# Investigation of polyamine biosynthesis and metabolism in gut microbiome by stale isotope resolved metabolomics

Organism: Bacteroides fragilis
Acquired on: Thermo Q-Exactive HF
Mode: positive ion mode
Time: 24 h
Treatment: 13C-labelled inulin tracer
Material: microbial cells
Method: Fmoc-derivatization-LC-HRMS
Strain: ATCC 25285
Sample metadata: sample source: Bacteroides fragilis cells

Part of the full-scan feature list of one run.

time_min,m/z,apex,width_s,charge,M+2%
3.90,99.5316,6.7e6,4,-,-
3.90,371.2275,2.6e6,9,1,-
3.90,102.0342,1.5e6,11,-,-
3.90,183.0917,8.6e5,8,1,-
3.92,101.0794,1.7e6,6,-,-
3.93,393.2093,1.3e6,8,-,-
3.93,262.0975,1.0e6,9,-,-
3.94,111.0394,1.3e6,11,-,-
3.99,98.5125,1.3e6,3,-,-
4.02,84.9603,1.9e6,129,-,-
4.06,391.4946,9.9e5,13,-,-
4.07,219.1129,6.4e6,11,1,-
4.07,320.7001,2.9e6,11,-,-
4.07,258.1238,2.3e6,11,1,-
4.07,313.5978,1.5e6,14,-,-
4.07,98.5124,1.3e6,4,-,-
4.08,320.9509,2.4e6,11,-,-
4.11,313.3971,1.6e6,11,-,-
4.11,277.1547,1.1e6,13,-,-
4.11,321.2016,9.6e5,11,1,-
4.12,432.2804,6.4e6,10,1,4
4.12,460.3115,3.2e6,10,1,-
4.12,332.8715,2.7e6,10,1,-
4.12,415.2537,2.6e6,10,-,-
4.12,437.2358,1.6e6,10,1,-
4.12,98.5125,1.5e6,4,-,-
4.12,331.1080,1.1e6,11,-,-
4.12,88.0237,1.0e6,32,-,-
4.12,391.7454,8.8e5,13,-,-
4.15,261.1234,4.4e6,25,1,-
4.16,82.5377,2.1e6,96,-,-
4.16,333.2060,1.6e6,9,-,-
4.17,101.0795,1.5e6,35,-,-
4.17,118.0865,1.4e6,15,-,-
4.23,90.5264,7.3e6,19,-,-
4.28,357.2144,4.0e6,10,2,-
4.32,102.0134,8.3e6,5,-,-
4.32,216.0812,3.3e6,26,1,-
4.32,504.3377,2.2e6,10,-,-
4.32,459.2799,2.2e6,10,1,-
4.32,244.0761,2.1e6,26,1,-
4.33,476.3066,6.2e6,10,1,4
4.33,199.1442,9.1e5,12,-,-
4.34,166.0863,1.7e6,16,-,-
4.34,481.2616,1.3e6,11,1,-
4.34,88.0236,8.4e5,3,-,-
4.35,334.1779,3.7e6,25,1,29
4.35,82.5377,1.9e6,10,-,-
4.35,209.0922,8.6e5,10,-,-
4.35,356.7106,8.4e5,11,-,-
4.35,336.1230,8.0e5,32,-,-
4.36,175.0812,2.3e6,33,-,-
4.39,98.5125,1.5e6,19,-,-
4.40,102.0134,7.9e6,2,-,-
4.41,184.0864,1.6e6,32,-,-
4.41,88.0237,1.1e6,4,-,-
4.43,309.1817,1.2e6,9,2,-
4.44,317.1289,9.7e5,37,-,-
4.45,88.0237,8.0e5,5,-,-
4.46,186.5891,1.7e6,23,2,-
4.47,520.3330,4.5e6,9,1,6
4.47,277.1184,2.8e6,11,1,-
4.47,548.3641,1.8e6,8,1,-
4.47,503.3063,1.7e6,9,1,-
4.47,525.2883,1.2e6,8,1,-
4.52,380.8858,8.7e5,10,3,-
4.54,101.0795,1.4e6,2,-,-
4.56,88.0237,8.6e5,5,-,-
4.58,547.3325,8.9e5,10,-,-
4.58,261.1492,8.7e5,11,2,-
4.59,564.3591,2.5e6,10,1,9
4.60,312.1499,4.5e6,34,-,-
4.60,265.0972,3.2e6,10,1,-
4.60,592.3903,8.6e5,9,-,-
4.66,88.0237,1.0e6,7,-,-
4.67,316.1293,1.4e6,11,-,-
4.67,204.1232,1.3e6,14,-,-
4.67,312.1651,8.4e5,14,-,-
4.69,132.5309,1.5e6,28,-,-
4.72,190.0863,1.6e6,15,1,-
4.72,608.3853,1.4e6,9,1,-
4.73,130.0653,9.8e5,45,-,-
4.74,82.5377,2.1e6,14,-,-
4.74,144.0389,1.1e6,7,-,-
4.77,209.0390,1.2e6,14,-,-
4.77,177.0224,8.2e5,13,-,-
4.79,132.5309,3.0e6,10,-,-
4.79,278.0605,2.9e6,17,1,-
4.79,227.0495,2.5e6,18,-,-
4.80,250.0655,2.8e6,17,1,-
4.80,222.0706,2.0e6,20,-,-
4.80,251.0227,1.6e6,17,1,-
4.80,530.2975,1.4e6,8,1,9
4.80,246.0439,1.3e6,17,-,-
4.80,255.0444,1.0e6,20,1,-
4.80,186.0438,8.3e5,8,2,-
4.80,88.0237,8.2e5,8,-,-
4.82,120.0810,2.3e6,50,-,-
4.82,199.0546,1.2e6,14,-,-
4.84,208.0969,1.6e6,12,-,-
4.84,144.0389,8.9e5,4,-,-
4.86,102.0134,7.9e6,4,-,-
4.88,311.1390,1.5e6,11,-,-
4.89,82.5377,2.2e6,4,-,-
4.89,218.2115,1.9e6,9,1,-
4.89,351.1131,1.2e6,26,1,-
4.89,160.0519,8.4e5,11,-,-
4.90,183.0680,4.4e6,13,2,-
4.90,94.0456,1.0e6,30,-,-
4.90,88.0237,8.6e5,5,-,-
4.91,102.0134,7.7e6,10,-,-
4.91,171.5599,6.2e6,14,2,-
4.91,264.1020,1.5e6,8,2,-
4.92,346.1342,5.3e6,15,1,-
4.92,79.0185,1.8e6,53,-,-
4.92,228.2323,1.7e6,9,-,-
4.93,550.7925,8.3e5,8,1,-
4.94,329.0809,1.5e6,10,-,-
4.95,356.1914,2.4e6,14,-,-
4.95,118.0865,1.5e6,40,-,-
4.95,300.2778,1.4e6,11,2,-
4.95,180.5652,8.8e5,28,-,-
4.96,238.1074,2.2e6,11,1,-
4.96,384.2228,1.2e6,14,1,-
4.97,200.5210,9.2e5,8,3,-
5.02,206.0813,3.1e6,13,1,-
5.02,82.5377,2.5e6,8,-,-
5.05,262.2377,8.8e5,9,-,-
5.08,109.1015,5.0e6,14,1,-
5.09,118.0865,1.4e6,23,-,-
5.10,102.0135,7.9e6,4,-,-
5.10,284.1394,4.4e6,13,1,-
5.11,82.5377,2.3e6,8,-,-
5.12,176.0889,8.1e5,11,-,-
5.13,314.1655,1.7e6,13,-,-
5.14,102.0343,2.5e6,5,-,-
5.14,344.2068,1.3e6,10,1,-
5.14,321.1310,9.0e5,11,1,-
5.17,178.0570,1.2e6,14,2,-
5.17,369.1127,8.2e5,11,1,-
5.18,135.0806,2.3e6,14,1,-
5.18,299.1490,2.2e6,12,1,-
5.19,102.0135,7.6e6,7,-,-
5.19,400.2178,4.5e6,15,1,5
5.19,428.2491,1.6e6,13,1,-
5.19,165.0759,1.5e6,13,-,-
5.19,355.1963,8.1e5,12,-,-
5.23,88.0237,8.5e5,2,-,-
5.24,270.1282,3.1e6,14,1,24
5.24,378.2382,8.1e5,8,2,-
5.25,186.0707,3.3e6,24,1,14
5.25,204.0812,2.9e6,24,-,-
5.25,232.0761,2.3e6,26,-,-
5.25,574.2865,1.8e6,15,-,-
5.27,445.2461,2.0e6,17,2,-
5.31,102.0135,7.8e6,7,-,-
5.34,243.0877,1.7e6,13,1,9
5.34,304.1123,1.3e6,15,1,-
5.35,444.2440,6.7e6,14,-,-
5.35,472.2753,1.6e6,14,1,-
5.35,449.1992,1.1e6,10,1,-
5.35,94.0455,1.1e6,5,-,-
5.36,98.5125,1.7e6,56,-,-
5.36,399.2226,9.4e5,20,-,-
5.41,146.0601,4.3e6,16,1,-
5.42,88.0237,1.0e6,13,-,-
5.42,271.0601,9.6e5,11,-,-
5.42,118.0654,8.0e5,23,-,-
5.43,247.1441,3.2e6,12,1,-
5.43,246.1984,1.4e6,11,1,36
5.46,127.9893,8.0e5,154,-,-
5.48,102.0134,7.5e6,10,-,-
5.49,488.2701,6.7e6,13,1,4
5.49,222.1125,1.9e6,11,1,-
5.51,516.3015,1.2e6,12,1,-
5.51,88.0237,1.1e6,7,-,-
5.51,493.2255,8.8e5,13,1,-
5.54,98.5125,1.8e6,11,-,-
5.56,488.2293,1.5e6,13,-,-
5.57,339.1702,8.5e5,10,1,-
5.59,111.0394,4.1e6,5,-,-
5.59,82.5377,2.9e6,41,-,-
5.59,94.0455,1.7e6,15,-,-
5.60,79.0185,2.7e6,34,-,-
5.60,98.5125,1.8e6,9,-,-
5.60,397.1872,1.1e6,8,1,-
5.60,346.1552,9.7e5,10,1,-
5.61,238.0655,6.0e6,22,1,6
5.61,249.0532,2.6e6,23,-,-
5.61,178.0790,1.7e6,10,1,-
5.61,449.1822,9.3e5,9,-,-
5.62,532.2964,5.0e6,15,1,-
5.62,88.0237,1.5e6,6,-,-
5.62,221.0120,8.1e5,16,-,-
5.63,356.1073,5.1e6,10,1,3
5.63,257.0598,1.4e6,13,1,-
5.64,266.0604,8.3e6,21,1,-
5.64,220.0550,4.3e6,23,1,-
5.64,289.0763,2.7e6,19,-,-
5.64,300.1708,2.0e6,15,-,-
5.64,379.1237,1.3e6,10,1,-
5.64,275.0704,8.4e5,10,-,-
5.64,261.0816,8.2e5,14,-,-
5.64,108.5368,8.1e5,8,-,-
5.66,91.0547,1.9e6,20,-,-
5.66,234.0438,1.3e6,14,1,-
5.66,602.2645,8.7e5,14,-,-
5.67,410.2437,1.0e6,15,1,-
5.70,162.0914,1.2e6,14,1,-
5.71,102.0134,7.1e6,5,-,-
5.71,376.1867,1.2e6,26,1,-
5.71,144.0808,1.0e6,15,-,-
5.77,102.0134,8.0e6,4,-,-
5.77,576.3227,3.2e6,15,1,8
5.77,342.2639,2.8e6,11,1,-
5.77,451.1976,2.3e6,11,1,-
5.77,323.1755,1.2e6,10,1,-
5.78,171.0346,2.0e6,88,-,-
5.78,101.0795,1.6e6,116,-,-
5.78,102.5095,1.4e6,78,-,-
5.79,367.2016,1.5e6,8,1,-
5.79,326.1766,1.7e6,9,-,-
5.79,307.1440,1.3e6,11,-,-
5.79,351.2071,1.2e6,10,1,-
5.80,278.1782,1.8e6,18,-,-
5.81,102.0134,8.4e6,3,-,-
5.81,88.0236,9.2e5,2,-,-
5.83,620.3489,1.6e6,14,1,-
5.86,98.5125,1.7e6,7,-,-
5.88,102.0134,8.2e6,4,-,-
5.90,228.1788,1.6e6,19,-,-
5.90,123.0406,1.3e6,25,1,-
5.90,88.0237,1.1e6,5,-,-
5.90,467.1926,9.2e5,10,1,-
5.90,704.2782,9.1e5,8,1,15
5.90,466.2338,8.4e5,17,-,-
5.92,391.1651,1.5e6,9,1,-
5.92,525.2531,1.4e6,10,-,-
5.92,328.1812,1.3e6,14,-,-
5.92,191.0836,1.2e6,11,2,-
5.94,246.2428,7.5e6,10,1,-
5.94,111.0395,5.4e6,5,-,-
5.94,603.2305,3.7e6,11,1,15
5.94,82.5377,3.0e6,2,-,-
5.94,97.9918,2.0e6,51,-,-
5.94,98.5125,1.8e6,10,-,-
5.94,452.1817,1.4e6,8,1,-
5.94,468.2496,1.2e6,10,-,-
5.94,190.9794,1.2e6,357,-,-
5.94,381.2173,9.4e5,11,1,-
5.94,362.1656,8.8e5,11,1,-
5.95,664.3753,9.4e5,11,1,-
5.98,367.2128,1.3e6,13,1,-
5.98,473.2940,9.9e5,9,1,-
5.99,312.1342,1.3e6,11,-,-
6.00,102.0134,8.1e6,2,-,-
6.00,472.2906,3.6e6,10,-,-
6.00,198.0494,1.4e6,13,-,-
6.02,290.2689,2.3e6,11,1,-
6.03,302.2690,1.7e6,13,1,15
6.03,186.5414,1.4e6,12,2,-
6.03,189.0441,1.2e6,11,2,-
6.05,82.5377,2.7e6,14,-,-
6.05,171.1493,1.5e6,82,-,-
6.05,395.2330,1.1e6,10,1,-
6.05,631.2615,8.7e5,11,1,31
6.06,422.2436,9.2e5,11,1,-
6.06,88.0237,8.9e5,19,-,-
6.09,369.1809,5.1e6,13,1,-
6.09,262.1051,2.0e6,14,-,-
6.09,272.0892,1.9e6,14,1,-
6.09,118.0865,1.5e6,50,-,-
6.09,244.0945,1.2e6,14,-,-
6.15,110.0203,8.7e5,33,-,-
6.19,114.0917,1.5e6,111,-,-
6.20,399.3452,3.2e6,10,1,-
6.20,378.1449,3.1e6,13,1,4
6.20,130.1592,2.2e6,205,-,-
6.20,483.2685,8.4e5,12,1,-
6.23,125.9864,4.4e6,180,1,-
6.23,295.1442,3.1e6,13,1,-
6.23,482.2651,2.5e6,12,-,-
6.23,350.1860,8.6e5,8,1,-
6.24,336.1653,2.0e6,12,1,-
6.24,84.9603,1.7e6,10,-,-
6.24,230.2116,1.0e6,12,1,-
6.25,159.0653,2.6e6,13,1,-
6.25,313.0894,1.2e6,12,1,-
6.28,118.0865,1.4e6,6,-,-
6.30,309.0870,1.5e6,12,-,-
6.31,102.5095,1.5e6,9,-,-
6.31,316.2847,1.1e6,13,1,-
6.38,364.2018,1.9e6,9,1,-
6.40,84.9603,1.7e6,4,-,-
6.40,244.2272,1.5e6,11,-,-
6.41,102.0134,7.8e6,6,-,-
6.41,82.5377,2.9e6,17,-,-
6.41,430.2490,2.7e6,10,1,6
6.41,110.0203,9.1e5,9,-,-
6.43,188.0472,8.7e5,12,-,-
6.45,97.9918,1.9e6,26,-,-
6.45,114.0916,1.7e6,12,-,-
6.45,139.4972,1.0e6,68,-,-
6.48,102.0342,7.1e6,8,-,-
6.48,111.0395,5.3e6,22,-,-
6.48,125.9865,4.5e6,18,-,-
6.48,452.1816,3.4e6,11,1,4
6.48,167.0129,2.7e6,83,-,-
6.48,118.0865,1.6e6,15,-,-
6.48,218.0969,1.4e6,14,1,28
6.48,230.0880,1.3e6,13,-,-
6.48,325.2486,1.2e6,12,-,-
6.48,200.0863,1.1e6,14,1,-
6.49,84.9603,1.8e6,6,-,-
6.51,228.0811,4.6e6,14,-,-
6.51,82.5377,2.6e6,4,-,-
6.51,246.0918,1.2e6,13,1,-
6.53,88.0237,8.0e5,15,-,-
6.54,143.9969,1.6e6,177,-,-
6.54,118.9842,1.0e6,174,-,-
6.55,245.0810,4.7e6,12,1,-
6.56,434.1712,4.6e6,11,1,5
6.56,114.0917,1.6e6,5,-,-
6.56,194.5389,1.1e6,12,2,-
6.59,420.1706,9.1e5,8,1,-
6.60,356.0710,4.0e6,13,1,3
6.60,206.0470,2.6e6,13,2,-
6.60,98.5125,2.4e6,44,-,-
6.60,197.0416,1.3e6,9,2,-
6.63,102.0135,7.9e6,5,-,-
6.65,130.0653,2.3e6,6,-,-
6.66,102.5095,1.7e6,38,-,-
6.67,244.2272,2.1e6,11,1,12
6.67,241.0971,1.2e6,11,-,-
6.69,102.0134,7.8e6,11,-,-
6.71,399.7129,1.5e6,14,2,-
6.72,172.0757,3.6e6,11,1,-
6.72,130.0653,3.2e6,8,1,-
6.73,102.0343,6.1e6,36,-,-
6.74,247.1231,1.9e6,11,-,-
6.75,97.9918,1.9e6,28,-,-
6.76,123.0406,1.5e6,87,-,-
6.77,205.0391,1.6e6,9,2,-
6.79,88.0237,1.2e6,11,-,-
6.79,354.0552,9.1e5,12,-,-
6.80,230.2479,3.1e6,9,-,-
6.80,81.5212,1.5e6,56,-,-
6.81,82.5377,3.1e6,19,-,-
6.82,103.5080,1.0e6,126,-,-
6.85,119.0858,8.5e5,23,-,-
6.86,479.2290,1.2e6,13,1,-
6.87,290.2690,7.2e6,9,1,2
6.87,125.9864,3.7e6,21,-,-
6.87,318.2794,3.5e6,8,1,-
6.87,465.2133,2.9e6,11,1,6
6.87,331.0812,2.1e6,10,1,-
6.87,334.2952,2.0e6,8,1,-
6.87,219.1744,1.9e6,8,1,-
6.87,406.3528,1.4e6,9,1,-
6.87,252.0837,1.1e6,11,-,-
6.89,82.5377,3.0e6,21,-,-
6.90,88.0237,9.8e5,4,-,-
6.91,447.1664,1.2e6,13,-,-
6.91,250.1438,8.5e5,13,-,-
6.92,218.5627,3.3e6,11,-,-
6.92,118.0865,1.8e6,25,-,-
6.92,440.1397,1.4e6,12,-,-
6.92,301.0706,1.2e6,11,-,-
6.92,381.1445,1.0e6,10,1,-
6.92,202.0822,1.0e6,12,-,-
6.94,272.2584,1.1e6,10,-,-
6.95,369.1446,3.8e6,12,1,-
6.95,226.1802,3.8e6,12,-,-
6.95,244.1908,1.7e6,12,1,-
6.95,242.1135,1.4e6,13,-,-
6.95,247.5836,1.0e6,10,2,-
6.96,98.5125,2.6e6,10,-,-
6.98,102.0134,6.5e6,8,-,-
6.98,101.0795,1.6e6,20,-,-
6.99,438.2024,5.3e6,13,1,-
6.99,430.0901,4.3e6,11,-,-
6.99,98.5125,2.4e6,3,-,-
6.99,250.1122,2.0e6,9,1,-
6.99,234.0511,1.3e6,12,2,-
6.99,458.0849,1.1e6,9,1,-
7.00,222.5431,4.0e6,12,2,-
7.00,213.5378,3.4e6,12,-,-
7.00,88.0237,1.1e6,4,-,-
7.01,216.1595,2.1e6,11,1,-
7.01,166.0534,2.0e6,13,-,-
7.01,118.0865,1.6e6,8,-,-
7.01,605.1991,8.0e5,11,1,-
7.02,431.0935,1.0e6,13,-,-
7.05,302.2690,1.4e6,11,-,-
7.05,295.2268,1.3e6,13,-,-
7.05,541.1628,8.0e5,7,-,-
7.06,98.5125,2.4e6,8,-,-
7.06,195.1381,9.6e5,13,1,-
7.08,453.2215,1.7e6,14,-,-
7.08,256.2634,1.2e6,9,-,-
